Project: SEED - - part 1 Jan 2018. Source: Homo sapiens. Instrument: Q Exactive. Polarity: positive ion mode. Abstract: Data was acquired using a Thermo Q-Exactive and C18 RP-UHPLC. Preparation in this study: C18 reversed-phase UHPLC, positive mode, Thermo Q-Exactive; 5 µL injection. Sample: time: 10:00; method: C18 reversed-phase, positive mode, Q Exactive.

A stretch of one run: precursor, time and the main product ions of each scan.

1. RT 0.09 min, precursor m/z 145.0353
(56.9653, 32)
(71.0496, 16)
(84.9599, 999)
(85.9632, 21)
(97.0077, 54)
(99.0442, 49)
(102.9703, 249)
(104.0090, 12)
(120.9809, 140)
(121.9663, 55)
(122.0193, 696)
(134.0125, 16)
(138.9917, 16)
(140.0300, 14)

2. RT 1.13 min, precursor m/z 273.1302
(84.9598, 57)
(95.9218, 38)
(204.9333, 67)
(223.0265, 46)
(232.9277, 195)
(241.0397, 40)
(273.1306, 999)

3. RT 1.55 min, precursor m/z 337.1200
(148.9426, 29)
(163.0281, 150)
(207.0540, 148)
(221.0696, 45)
(233.0704, 66)
(247.0852, 160)
(265.0963, 105)
(291.1113, 999)
(292.1150, 37)

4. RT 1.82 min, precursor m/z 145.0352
(56.9653, 50)
(71.0495, 21)
(84.9598, 999)
(85.0283, 26)
(85.0650, 21)
(97.0077, 64)
(99.0441, 54)
(102.9703, 272)
(120.9809, 150)
(121.9664, 40)
(122.0193, 846)
(134.0123, 16)
(135.0077, 16)
(138.9913, 19)

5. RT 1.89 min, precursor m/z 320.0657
(84.9598, 999)
(102.9704, 180)
(120.0807, 35)
(120.9810, 53)
(248.2869, 33)
(297.0500, 460)
(315.0601, 119)

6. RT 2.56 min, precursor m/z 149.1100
(56.9652, 34)
(67.9351, 35)
(89.9398, 36)
(97.0076, 31)
(99.0034, 125)
(105.0335, 122)
(107.9504, 70)
(122.0193, 398)
(125.9609, 108)
(126.9722, 39)
(130.9665, 84)
(132.0039, 73)
(132.1017, 56)
(149.1073, 999)

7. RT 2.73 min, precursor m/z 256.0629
(84.9599, 82)
(90.9478, 184)
(123.1165, 63)
(151.0209, 100)
(158.9276, 99)
(176.9387, 56)
(204.9345, 58)
(215.0370, 999)
(215.0575, 104)
(232.9281, 241)
(233.0481, 450)
(233.0694, 69)
(238.0991, 65)
(250.9389, 176)

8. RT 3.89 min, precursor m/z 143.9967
(56.9652, 186)
(70.0129, 125)
(79.0180, 999)
(84.9598, 839)
(88.0232, 674)
(90.0199, 26)
(97.0076, 54)
(97.0286, 47)
(102.9702, 231)
(120.0235, 79)
(120.9807, 116)
(121.9661, 91)
(122.0192, 453)
(134.0124, 35)

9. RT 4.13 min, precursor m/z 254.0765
(105.0695, 16)
(107.0854, 27)
(122.0191, 64)
(133.0648, 668)
(209.0661, 20)
(225.0432, 157)
(226.0473, 26)
(227.0768, 30)
(231.0607, 500)
(232.0819, 76)
(236.0662, 100)
(243.0538, 106)
(244.0574, 19)
(254.0765, 999)

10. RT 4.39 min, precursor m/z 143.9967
(56.9653, 150)
(62.9294, 28)
(70.0128, 132)
(79.0181, 999)
(84.9598, 536)
(88.0232, 745)
(97.0077, 36)
(97.0284, 44)
(102.9703, 145)
(120.0236, 42)
(120.9808, 72)
(121.9662, 122)
(122.0192, 292)
(134.0129, 19)

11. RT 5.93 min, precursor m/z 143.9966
(56.9652, 136)
(59.0496, 21)
(62.9294, 40)
(70.0129, 136)
(79.0180, 999)
(80.0159, 26)
(81.0144, 20)
(84.9598, 130)
(85.0285, 24)
(88.0232, 688)
(97.0284, 40)
(102.9702, 35)
(121.9661, 255)
(122.0192, 64)

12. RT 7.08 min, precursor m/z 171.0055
(86.0965, 156)
(90.9032, 239)
(99.0037, 44)
(102.9484, 45)
(122.0193, 611)
(125.9632, 67)
(130.9660, 111)
(131.9297, 136)
(132.0035, 143)
(148.9772, 187)
(149.9400, 462)
(150.0143, 999)
(155.9745, 57)
(167.9514, 48)

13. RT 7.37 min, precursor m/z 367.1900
(116.9721, 304)
(116.9845, 143)
(145.0159, 149)
(158.9954, 358)
(173.0106, 580)
(174.9909, 543)
(177.0057, 418)
(189.0060, 570)
(191.0211, 97)
(203.0208, 117)
(303.1460, 999)
(321.1569, 863)
(339.1675, 364)
(344.1726, 113)

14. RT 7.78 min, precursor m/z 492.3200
(57.0705, 85)
(118.1294, 51)
(170.8250, 60)
(182.0173, 53)
(251.0476, 407)
(307.1091, 717)
(363.1732, 999)
(419.2352, 375)
(475.2938, 121)

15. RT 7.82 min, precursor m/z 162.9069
(105.0338, 999)
(112.9872, 97)
(113.9640, 211)
(116.9724, 122)
(117.9800, 148)
(122.0712, 428)
(123.0788, 117)
(130.9770, 162)

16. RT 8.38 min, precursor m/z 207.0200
(84.9598, 50)
(113.9636, 12)
(115.9641, 999)
(116.9723, 52)
(133.9747, 430)
(138.9805, 22)
(142.9752, 13)
(143.9969, 12)
(155.9746, 27)
(156.9909, 57)
(165.1133, 45)
(165.9912, 73)
(166.0973, 11)
(184.0016, 134)

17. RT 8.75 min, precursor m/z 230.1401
(74.0844, 51)
(97.0993, 47)
(118.9493, 100)
(119.9569, 82)
(120.9649, 69)
(121.9729, 372)
(136.9599, 82)
(143.9808, 74)
(144.9897, 57)
(148.0867, 187)
(149.0711, 58)
(165.9626, 494)
(184.8885, 190)
(230.1409, 999)

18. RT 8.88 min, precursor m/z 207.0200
(83.0609, 13)
(84.9600, 15)
(115.9641, 999)
(116.9720, 39)
(124.0870, 17)
(131.9746, 11)
(133.9746, 403)
(148.0867, 40)
(156.9912, 72)
(165.1138, 104)
(165.9913, 48)
(166.0976, 48)
(184.0017, 169)

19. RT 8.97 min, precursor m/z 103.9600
(58.0656, 809)
(59.0609, 338)
(60.0449, 151)
(60.0643, 32)
(60.0813, 48)
(61.0401, 68)
(61.0483, 38)
(62.0491, 138)
(62.9295, 999)
(64.0162, 152)
(75.0558, 33)

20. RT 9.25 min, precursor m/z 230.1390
(74.1062, 40)
(118.9496, 77)
(120.9653, 57)
(121.9725, 353)
(136.9595, 82)
(143.9816, 50)
(147.9519, 47)
(148.0872, 187)
(165.9622, 310)
(184.8888, 381)
(189.1131, 71)
(230.1409, 999)

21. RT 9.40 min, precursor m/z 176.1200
(59.9447, 32)
(90.0950, 30)
(107.9667, 48)
(134.0712, 73)
(135.0915, 37)
(136.0999, 36)
(148.0863, 60)
(153.9373, 55)
(158.0711, 54)
(159.0911, 51)
(176.1184, 999)

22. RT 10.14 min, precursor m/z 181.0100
(97.0637, 249)
(98.9610, 64)
(116.9720, 999)
(139.0739, 381)
(139.9880, 399)

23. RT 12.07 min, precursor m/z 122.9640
(56.9652, 319)
(61.0076, 16)
(70.0128, 202)
(79.0180, 999)
(85.0179, 11)
(88.0231, 284)
